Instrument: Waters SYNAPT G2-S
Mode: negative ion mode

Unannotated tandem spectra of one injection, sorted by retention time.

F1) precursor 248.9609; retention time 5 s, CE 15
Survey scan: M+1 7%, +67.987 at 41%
167.871: 5434 / 180.913: 3696 / 185.886: 9999 / 223.987: 3261

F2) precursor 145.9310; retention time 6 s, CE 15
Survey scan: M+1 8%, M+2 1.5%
93.545: 9501 / 97.638: 9999

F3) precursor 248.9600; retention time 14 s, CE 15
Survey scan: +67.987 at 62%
63.330: 9999 / 136.921: 5834 / 201.879: 6249

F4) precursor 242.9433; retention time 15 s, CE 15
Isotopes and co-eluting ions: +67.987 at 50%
80.966: 4614 / 130.967: 9999 / 146.958: 2614 / 213.215: 2614

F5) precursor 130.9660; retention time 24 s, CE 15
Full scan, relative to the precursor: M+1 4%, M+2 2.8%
59.790: 9999

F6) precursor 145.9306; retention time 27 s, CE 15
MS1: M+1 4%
145.893: 9999

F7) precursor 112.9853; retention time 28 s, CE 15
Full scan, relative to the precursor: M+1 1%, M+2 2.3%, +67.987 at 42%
98.096: 9999

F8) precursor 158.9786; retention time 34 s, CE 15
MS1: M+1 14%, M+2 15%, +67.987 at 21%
70.998: 3274 / 71.999: 9999 / 72.996: 5273 / 116.985: 3454 / 144.896: 3818

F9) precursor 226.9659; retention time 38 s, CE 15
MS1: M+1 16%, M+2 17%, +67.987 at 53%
51.957: 742 / 51.974: 1081 / 54.930: 557 / 66.074: 566 / 70.999: 926 / 71.999: 1621 / 72.092: 515 / 82.009: 772 / 82.100: 608 / 87.991: 489 / 97.900: 2805 / 102.038: 669 / 108.043: 643 / 109.025: 746 / 111.052: 489 / 111.922: 952 / 114.988: 9999 / 115.158: 419 / 115.988: 472 / 115.993: 461 / 116.986: 1416 / 134.991: 1055 / 137.922: 949 / 138.022: 489 / 138.143: 592 / 138.923: 566 / 144.090: 586 / 150.942: 746 / 152.920: 643 / 163.083: 1776 / 169.085: 618 / 185.793: 489 / 187.786: 1389 / 200.824: 721 / 203.152: 412 / 209.985: 1312

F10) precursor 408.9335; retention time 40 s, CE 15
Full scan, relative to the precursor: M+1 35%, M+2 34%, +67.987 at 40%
78.959: 2573 / 118.943: 2507 / 138.974: 1670 / 148.948: 848 / 154.919: 1545 / 156.902: 1970 / 176.902: 1904 / 188.925: 1752 / 202.911: 1040 / 220.894: 1193 / 225.891: 1040 / 234.858: 1615 / 234.869: 931 / 236.853: 985 / 238.886: 1286 / 242.882: 3203 / 260.875: 8197 / 260.881: 9999 / 276.845: 4797 / 276.858: 2313 / 278.848: 898 / 278.857: 2228 / 284.002: 876 / 298.842: 985 / 318.849: 1395 / 320.835: 1012 / 322.839: 2873 / 340.848: 1122 / 356.809: 1040 / 360.700: 1012 / 361.985: 1232 / 362.819: 2121 / 362.831: 897 / 384.817: 1095 / 385.788: 1670 / 402.817: 931

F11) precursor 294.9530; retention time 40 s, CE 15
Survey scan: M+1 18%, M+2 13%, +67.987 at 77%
78.960: 1533 / 92.927: 5068 / 94.927: 9999 / 96.925: 2267 / 96.967: 2066 / 102.954: 2199 / 124.009: 1400 / 136.921: 2534 / 144.868: 1800 / 154.908: 1000 / 176.908: 2734 / 178.897: 4067 / 178.953: 1000 / 180.919: 1000 / 227.994: 1267 / 236.853: 1800 / 238.888: 1133 / 260.880: 3066 / 260.894: 1400 / 278.842: 1767 / 278.848: 840

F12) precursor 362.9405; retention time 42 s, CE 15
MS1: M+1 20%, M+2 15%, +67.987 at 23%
61.989: 749 / 79.957: 1444 / 92.929: 9999 / 93.110: 1063 / 94.926: 3476 / 95.032: 909 / 96.921: 1711 / 102.961: 1283 / 110.995: 1123 / 124.007: 1390 / 131.035: 802 / 138.921: 856 / 150.018: 1337 / 150.881: 802 / 152.883: 802 / 157.013: 1283 / 165.016: 856 / 178.900: 1444 / 210.843: 1177 / 236.853: 1498 / 252.840: 1550 / 296.819: 856 / 300.837: 1444

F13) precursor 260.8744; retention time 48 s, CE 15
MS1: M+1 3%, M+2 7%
82.029: 545 / 86.934: 175 / 94.924: 284 / 95.950: 434 / 95.953: 532 / 96.963: 1003 / 96.972: 196 / 97.956: 251 / 103.006: 305 / 118.942: 9999 / 119.115: 175 / 120.939: 360 / 121.945: 404 / 122.965: 207 / 124.008: 153 / 126.017: 425 / 127.052: 895 / 135.030: 185 / 141.995: 218 / 142.980: 262 / 145.037: 491 / 145.061: 153 / 174.952: 164 / 179.860: 294 / 180.880: 229 / 183.857: 153 / 186.088: 305 / 188.863: 316 / 225.046: 296 / 225.055: 185 / 260.874: 3540

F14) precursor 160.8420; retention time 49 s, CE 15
81.034: 4829 / 145.892: 3271 / 160.843: 9999

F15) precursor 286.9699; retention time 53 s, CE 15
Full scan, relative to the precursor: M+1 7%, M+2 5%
73.999: 323 / 79.020: 399 / 79.957: 484 / 81.010: 277 / 87.007: 446 / 96.007: 307 / 96.020: 1072 / 96.959: 1767 / 99.962: 138 / 102.057: 430 / 111.008: 553 / 111.057: 222 / 111.959: 146 / 112.010: 146 / 120.997: 1273 / 122.976: 146 / 123.045: 169 / 124.016: 1944 / 124.123: 215 / 125.018: 242 / 128.033: 366 / 128.039: 134 / 136.009: 131 / 155.046: 254 / 159.031: 146 / 159.088: 277 / 164.988: 207 / 167.021: 9999 / 167.881: 231 / 168.023: 660 / 168.029: 124 / 168.070: 430 / 169.025: 515 / 191.018: 154 / 241.000: 146 / 271.037: 146

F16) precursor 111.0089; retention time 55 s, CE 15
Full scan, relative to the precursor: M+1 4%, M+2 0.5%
89.088: 9999

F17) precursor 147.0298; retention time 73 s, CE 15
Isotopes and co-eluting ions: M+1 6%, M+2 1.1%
147.031: 9999

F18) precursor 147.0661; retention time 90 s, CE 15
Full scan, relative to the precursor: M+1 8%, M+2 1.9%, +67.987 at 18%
103.061: 9311 / 124.012: 9652 / 147.068: 9999

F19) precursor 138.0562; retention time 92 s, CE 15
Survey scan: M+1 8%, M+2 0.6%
79.019: 1119 / 108.043: 9999 / 109.047: 1418 / 115.110: 1045 / 120.049: 1716 / 121.046: 2685 / 122.023: 4477 / 138.054: 7538

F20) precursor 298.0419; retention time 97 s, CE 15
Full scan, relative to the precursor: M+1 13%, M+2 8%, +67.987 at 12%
63.961: 1011 / 78.986: 9999 / 79.989: 1811 / 80.966: 1638 / 80.988: 523 / 96.961: 619 / 111.116: 871 / 128.037: 975 / 134.025: 1080 / 143.037: 871 / 145.098: 627 / 146.099: 871 / 146.883: 662 / 152.984: 1185 / 161.030: 580 / 162.022: 1011 / 164.020: 1255 / 167.081: 1498 / 168.996: 801 / 184.976: 558 / 185.094: 2544 / 207.858: 662 / 209.961: 558 / 238.117: 662 / 253.080: 558 / 254.084: 836

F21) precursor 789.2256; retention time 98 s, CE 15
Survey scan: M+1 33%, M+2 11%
72.993: 313 / 75.008: 197 / 85.029: 142 / 99.008: 125 / 113.025: 870 / 129.016: 177 / 134.018: 189 / 154.998: 181 / 193.035: 249 / 207.087: 522 / 208.092: 131 / 257.028: 145 / 287.039: 214 / 299.037: 261 / 315.982: 104 / 316.223: 171 / 351.951: 110 / 372.785: 142 / 383.118: 9999 / 384.122: 1750 / 385.121: 469 / 403.448: 107 / 405.100: 3696 / 406.100: 318 / 406.110: 215 / 413.071: 151 / 473.163: 107 / 481.013: 208 / 532.009: 110 / 648.952: 116 / 789.228: 7660

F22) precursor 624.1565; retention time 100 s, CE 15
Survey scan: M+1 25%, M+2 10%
69.034: 176 / 71.012: 257 / 75.010: 219 / 85.030: 310 / 89.025: 102 / 99.009: 282 / 101.023: 168 / 113.024: 484 / 114.028: 116 / 115.008: 156 / 154.994: 151 / 161.047: 142 / 175.024: 215 / 184.034: 113 / 207.086: 712 / 263.101: 130 / 287.038: 240 / 299.037: 200 / 342.049: 104 / 383.119: 9999 / 383.875: 110 / 384.122: 1861 / 384.220: 102 / 385.109: 113 / 385.127: 377 / 405.100: 3108 / 406.098: 393 / 406.107: 121 / 427.174: 187 / 443.727: 108 / 473.457: 102 / 583.117: 2622 / 584.123: 823 / 585.121: 238 / 624.158: 329

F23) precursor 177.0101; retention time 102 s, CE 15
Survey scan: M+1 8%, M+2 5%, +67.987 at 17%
83.026: 4311 / 99.986: 7587 / 106.029: 3794 / 119.050: 5000 / 133.021: 9999 / 137.022: 2585 / 162.029: 6035 / 166.014: 5170

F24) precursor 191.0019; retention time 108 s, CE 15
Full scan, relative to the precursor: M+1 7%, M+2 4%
51.022: 1546 / 83.050: 1000 / 85.047: 3025 / 109.029: 2756 / 111.045: 9999 / 131.096: 1614 / 133.015: 1546 / 135.024: 1344 / 176.059: 3227 / 176.932: 2285 / 177.065: 1681 / 190.999: 1410

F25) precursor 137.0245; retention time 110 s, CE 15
108.020: 4400 / 137.022: 9999

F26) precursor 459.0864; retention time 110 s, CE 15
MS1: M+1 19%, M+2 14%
74.025: 3274 / 79.957: 5825 / 86.023: 3625 / 99.009: 4724 / 104.052: 3171 / 106.042: 4174 / 146.083: 3625 / 147.065: 4284 / 148.020: 3955 / 150.057: 3186 / 163.014: 3405 / 177.020: 5458 / 177.024: 4213 / 177.199: 3735 / 182.043: 7812 / 191.012: 7143 / 192.014: 5712 / 203.008: 9999 / 218.997: 7363 / 223.024: 6186 / 223.030: 3298 / 234.001: 3955 / 235.120: 3735 / 251.105: 5537 / 251.918: 4284 / 275.040: 3186 / 281.151: 3515 / 287.077: 5165 / 300.956: 5385 / 308.073: 3625 / 317.145: 3515 / 337.071: 3503 / 337.079: 4108 / 348.048: 3296 / 365.135: 6484 / 371.048: 7582

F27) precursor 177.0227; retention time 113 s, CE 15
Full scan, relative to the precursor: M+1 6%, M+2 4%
91.000: 3332 / 99.998: 3125 / 134.022: 3125 / 135.058: 9999 / 149.050: 3715

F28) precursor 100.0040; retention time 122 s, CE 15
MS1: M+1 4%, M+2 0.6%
70.297: 9999 / 73.741: 7499

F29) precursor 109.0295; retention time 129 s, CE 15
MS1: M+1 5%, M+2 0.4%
91.019: 858 / 109.029: 9999

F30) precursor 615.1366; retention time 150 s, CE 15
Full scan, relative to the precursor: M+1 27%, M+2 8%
85.031: 406 / 96.960: 278 / 99.009: 250 / 113.025: 452 / 115.004: 204 / 121.029: 189 / 160.051: 161 / 161.060: 267 / 175.026: 375 / 178.064: 399 / 193.085: 166 / 221.994: 194 / 329.138: 209 / 344.125: 610 / 345.132: 1193 / 359.149: 5937 / 360.150: 976 / 360.157: 501 / 361.131: 171 / 361.153: 181 / 371.132: 429 / 372.137: 289 / 424.082: 213 / 438.092: 626 / 439.106: 9999 / 440.060: 194 / 440.108: 2942 / 441.088: 485 / 441.106: 622 / 535.179: 9350 / 536.183: 3278 / 537.150: 235 / 537.180: 361 / 537.193: 191 / 538.186: 187 / 615.136: 3728

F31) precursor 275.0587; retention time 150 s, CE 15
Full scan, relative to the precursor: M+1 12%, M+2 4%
74.885: 987 / 92.027: 4865 / 92.030: 2998 / 93.031: 984 / 96.960: 6064 / 98.953: 776 / 116.047: 1481 / 121.031: 1163 / 122.037: 705 / 135.046: 737 / 136.016: 3420 / 137.022: 2384 / 137.027: 2023 / 138.032: 1058 / 147.081: 1763 / 148.003: 1022 / 149.021: 705 / 149.061: 776 / 155.107: 917 / 155.989: 740 / 166.869: 1481 / 167.011: 987 / 176.039: 740 / 177.054: 1374 / 179.071: 776 / 180.046: 1445 / 180.083: 776 / 187.037: 1128 / 193.046: 1763 / 195.068: 7709 / 195.234: 1163 / 196.070: 1692 / 197.024: 952 / 197.071: 917 / 241.106: 811 / 275.060: 9999

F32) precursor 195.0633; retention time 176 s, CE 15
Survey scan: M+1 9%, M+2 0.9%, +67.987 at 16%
93.033: 6596 / 97.065: 4148 / 108.141: 2340 / 121.030: 8666 / 121.107: 1595 / 127.041: 3618 / 127.076: 7128 / 136.046: 2021 / 136.052: 1701 / 149.059: 2340 / 150.056: 9999 / 151.060: 2234 / 151.077: 1595 / 153.093: 3191 / 167.072: 2127 / 174.030: 2873

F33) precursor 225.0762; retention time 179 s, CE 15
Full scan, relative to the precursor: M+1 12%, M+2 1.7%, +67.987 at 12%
62.035: 8139 / 77.041: 8139 / 82.028: 4419 / 102.036: 4419 / 109.066: 7187 / 123.044: 6713 / 136.921: 3488 / 148.037: 5815 / 151.039: 6513 / 154.959: 9999 / 159.102: 6742 / 165.003: 3488 / 180.914: 7904 / 181.095: 4419 / 211.098: 4162

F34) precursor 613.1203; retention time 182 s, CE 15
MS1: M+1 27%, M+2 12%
103.005: 820 / 117.105: 820 / 133.016: 773 / 135.043: 586 / 221.082: 679 / 230.997: 1241 / 233.228: 913 / 278.217: 843 / 348.060: 562 / 357.134: 8559 / 357.310: 632 / 358.138: 1007 / 361.055: 586 / 361.063: 749 / 369.133: 1007 / 373.126: 726 / 401.995: 586 / 413.024: 586 / 427.055: 562 / 437.091: 6625 / 438.093: 1241 / 456.109: 562 / 478.102: 609 / 485.492: 820 / 486.701: 655 / 500.001: 609 / 500.099: 773 / 501.121: 655 / 533.159: 3327 / 533.168: 2829 / 567.148: 1241 / 568.063: 632 / 569.123: 9999 / 570.215: 1382 / 607.081: 960 / 613.117: 2734

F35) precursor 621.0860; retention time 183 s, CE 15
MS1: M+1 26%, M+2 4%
127.052: 423 / 135.004: 846 / 137.024: 489 / 161.061: 489 / 197.080: 436 / 281.023: 547 / 293.126: 410 / 335.772: 688 / 343.120: 1312 / 350.070: 671 / 350.081: 1022 / 357.136: 423 / 360.168: 740 / 364.261: 476 / 365.099: 2539 / 366.105: 1931 / 381.095: 608 / 392.168: 463 / 403.194: 1018 / 416.406: 529 / 422.068: 542 / 425.083: 516 / 430.029: 661 / 432.172: 436 / 442.229: 516 / 445.047: 830 / 445.060: 1947 / 447.055: 542 / 483.432: 449 / 488.855: 608 / 523.591: 622 / 541.129: 2780 / 541.146: 534 / 542.136: 952 / 555.183: 608 / 621.087: 9999

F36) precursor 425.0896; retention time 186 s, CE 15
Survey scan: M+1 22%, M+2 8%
121.028: 643 / 122.037: 715 / 123.045: 126 / 159.045: 669 / 160.053: 1916 / 161.055: 276 / 161.061: 583 / 173.062: 113 / 175.076: 1092 / 178.064: 870 / 179.070: 326 / 207.137: 110 / 250.120: 121 / 251.129: 159 / 285.111: 456 / 297.083: 107 / 312.145: 100 / 315.123: 9999 / 316.126: 2302 / 317.126: 222 / 345.134: 867 / 346.137: 231 / 425.090: 8129

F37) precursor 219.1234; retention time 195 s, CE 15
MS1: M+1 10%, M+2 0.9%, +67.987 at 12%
65.006: 8778 / 99.082: 4804 / 129.092: 9999 / 144.047: 4389 / 149.026: 8534 / 151.042: 8290 / 157.902: 7802 / 163.010: 3415 / 163.873: 4633 / 173.927: 5854 / 176.020: 4633 / 178.033: 7319 / 199.008: 3901 / 201.998: 4633 / 203.039: 5097 / 204.112: 7074

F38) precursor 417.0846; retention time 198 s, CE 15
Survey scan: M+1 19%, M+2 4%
92.026: 4914 / 96.961: 3315 / 110.976: 3215 / 113.943: 2812 / 138.056: 4018 / 139.024: 2612 / 141.995: 2612 / 149.025: 2712 / 150.913: 6630 / 163.041: 2411 / 165.037: 7333 / 165.904: 3415 / 166.006: 2998 / 167.014: 5117 / 167.019: 8144 / 167.892: 2812 / 181.030: 9701 / 181.035: 9452 / 182.039: 7734 / 187.038: 7031 / 197.059: 3415 / 216.160: 4218 / 235.046: 6127 / 241.047: 2430 / 241.054: 9999 / 242.058: 4218 / 243.162: 3015 / 255.072: 2912 / 256.130: 4421 / 265.074: 6733 / 284.816: 3115 / 326.081: 3215 / 339.142: 3918 / 353.046: 2712 / 377.148: 3615 / 417.085: 6830

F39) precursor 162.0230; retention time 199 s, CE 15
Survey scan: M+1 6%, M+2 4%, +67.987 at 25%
53.975: 4284 / 88.055: 5478 / 119.051: 9999

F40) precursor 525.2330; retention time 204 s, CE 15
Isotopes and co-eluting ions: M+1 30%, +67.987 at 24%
113.025: 1473 / 122.959: 930 / 136.016: 1047 / 137.024: 2790 / 149.059: 969 / 161.027: 853 / 171.088: 1318 / 175.026: 2829 / 186.055: 1202 / 186.930: 1395 / 205.072: 969 / 225.034: 1085 / 239.059: 892 / 249.052: 1589 / 262.993: 892 / 274.859: 892 / 282.071: 1047 / 289.988: 1085 / 296.101: 1008 / 304.005: 892 / 349.109: 1783 / 359.147: 930 / 363.084: 1124 / 365.100: 978 / 367.221: 1279 / 369.147: 892 / 387.873: 1047 / 403.209: 1124 / 412.086: 1047 / 413.069: 930 / 438.092: 1318 / 445.056: 9999 / 446.062: 1124 / 447.014: 930 / 462.417: 1434 / 479.117: 1085
